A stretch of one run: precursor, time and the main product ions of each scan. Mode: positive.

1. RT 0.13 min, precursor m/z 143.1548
30-100%: [143.1559,143.1525,102.0865,101.1082,101.1025,101.0087,101.0045,84.0865,82.9978]
5-30%: [84.0787,83.0043]

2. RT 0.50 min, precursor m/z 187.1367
30-100%: [187.1393,187.1335,169.9658,145.9264,145.0964,127.0827,104.9935,88.0222,88.0209,88.0196,60.0918]
5-30%: [111.0786,105.0369,104.9964,88.0249,83.0815,60.0853,60.0787]

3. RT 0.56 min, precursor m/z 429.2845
30-100%: [429.2856,429.2797,369.2450,369.0006,368.9952,368.9789,331.0479,88.1136,59.0655]
5-30%: [59.0589]

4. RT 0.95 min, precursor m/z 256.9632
30-100%: [256.9616]
5-30%: [173.1190]
0-5%: [197.1106,196.9203,173.0893,161.0168,154.9295,70.0692,59.0666]

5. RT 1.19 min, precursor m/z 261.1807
30-100%: [261.1826,201.9606,201.0240,200.9959,200.9779,200.9659,191.1032,191.0915,160.9560,158.0049,148.0867,114.0618,113.0681,111.0802]

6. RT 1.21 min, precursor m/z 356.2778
30-100%: [356.2827]
5-30%: [249.2007,249.1851]

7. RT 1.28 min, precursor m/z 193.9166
30-100%: [193.9201,193.9162]
5-30%: [177.1465,177.1033,177.0826,166.9529,152.1250,135.0433,135.0236,101.0613,60.0853,59.0526]

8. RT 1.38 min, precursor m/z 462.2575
30-100%: [462.2615,445.1353,445.1263,445.1174,445.1054,429.0958,429.0782]
5-30%: [462.2554,445.2157,341.0143]

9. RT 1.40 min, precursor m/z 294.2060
30-100%: [294.2032,221.1222,221.1159]
5-30%: [277.1896,277.1778,277.1731,203.1126,203.1065,203.1005,161.0939]

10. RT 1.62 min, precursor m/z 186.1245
30-100%: [186.1276,186.1218,157.9707,127.0889,127.0857]
5-30%: [145.0536,144.9226,126.0176,103.0063,101.1094]

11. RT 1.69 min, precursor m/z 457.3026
30-100%: [457.3045]
5-30%: [440.2652,440.2593,423.2326,419.8676,399.2505,394.9231,393.0525,374.9411,353.0153,311.1229,311.1130,311.0930,137.1002,113.1387,59.0678,59.0624]

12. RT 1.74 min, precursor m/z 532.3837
30-100%: [532.3865]
5-30%: [515.3832,515.3511,491.1249,488.8450,479.4193,479.3574,472.9754,472.8924,470.7135,461.0159,452.4075,444.9257,394.2913,321.2547,310.2435,277.2153]

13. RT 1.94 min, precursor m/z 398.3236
30-100%: [398.3276,398.3220]
0-5%: [339.2574,338.9634,337.9159,314.9399,313.8677,312.9597,298.1667,297.2379,296.1379,291.9852,233.1198,149.0182,85.0284]

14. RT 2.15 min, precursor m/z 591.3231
30-100%: [591.3264]
5-30%: [574.4417,568.3354,568.3220,532.2400]

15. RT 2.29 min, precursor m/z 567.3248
30-100%: [567.3310,567.3243]
5-30%: [508.2575]
0-5%: [507.2387,507.1496,105.1064,61.0893]

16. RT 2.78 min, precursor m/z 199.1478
30-100%: [199.1450,158.0135,158.0099]
5-30%: [199.1510,158.0490,157.9708,157.1019,111.1188,98.9771,69.0699,55.0575]

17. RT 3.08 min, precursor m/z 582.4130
30-100%: [582.4200,582.4133,582.4064,524.3710,524.3613,524.3484]
5-30%: [524.3387,523.3621,523.3427]

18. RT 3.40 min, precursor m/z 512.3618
30-100%: [512.3655,512.3560]
5-30%: [510.7741,495.4015,494.3391]
0-5%: [459.3394,454.3505,454.2782,453.2369,452.3109,452.2148,450.9057,59.0742]

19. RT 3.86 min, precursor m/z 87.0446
30-100%: [87.0426,59.0590,59.0503]
5-30%: [70.0372,69.0346,60.0501,59.0764]

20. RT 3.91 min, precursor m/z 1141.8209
30-100%: [1141.8264,1141.8074]
5-30%: [1101.4696,1082.5510,1082.2675,1082.0072,1080.9292,1080.2976,1080.2140,524.3550]

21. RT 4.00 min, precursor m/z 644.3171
30-100%: [644.3224,644.3152]
5-30%: [562.3085,546.3515,546.3383,371.3654]
0-5%: [219.1245]

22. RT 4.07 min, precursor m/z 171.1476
30-100%: [171.1503,171.1447]
5-30%: [156.0941,89.0751,72.0414,58.0729]
0-5%: [55.0543]

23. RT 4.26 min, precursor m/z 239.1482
30-100%: [239.1448]
5-30%: [197.0950,197.0910,183.1351,177.1129,133.0852,89.0660,84.0827]

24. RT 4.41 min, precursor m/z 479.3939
30-100%: [479.3995,479.3871,88.1163,88.1110]
5-30%: [89.1191,89.1151,88.1070]

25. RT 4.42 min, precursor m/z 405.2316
30-100%: [405.2368,405.2283,323.2222]
5-30%: [388.1842,387.2856,364.2518,364.2329,323.2324,323.2045,59.0645]

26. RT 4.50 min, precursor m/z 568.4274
30-100%: [568.4285]
5-30%: [551.4648,551.4583,551.4449,476.3637,476.3513]

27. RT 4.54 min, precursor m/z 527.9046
30-100%: [527.9093]
5-30%: [519.3997,519.3900,519.3803,510.8761,393.2534]

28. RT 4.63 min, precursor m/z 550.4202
30-100%: [550.4240,550.4140]
5-30%: [541.9083,541.8885]
0-5%: [60.0632]

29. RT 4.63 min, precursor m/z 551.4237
30-100%: [551.4188]
5-30%: [542.8987,541.9050,534.4613,533.4263,533.3970,197.1282]

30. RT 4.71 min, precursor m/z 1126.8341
30-100%: [1126.8407,1126.8312]
5-30%: [1123.3148,1035.7616,1023.8506,1022.9196,1021.1173,1020.6704,1008.2635,1004.8971,835.9313]

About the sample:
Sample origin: Homo sapiens
Preparation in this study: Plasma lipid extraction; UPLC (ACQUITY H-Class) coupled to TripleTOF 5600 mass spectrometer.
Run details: material: plasma; clinical group: healthy control
Dataset: Comparable plasma lipid changes in patients with high-grade cervical intraepithelial neoplasia and patients with cervical cancer
MassIVE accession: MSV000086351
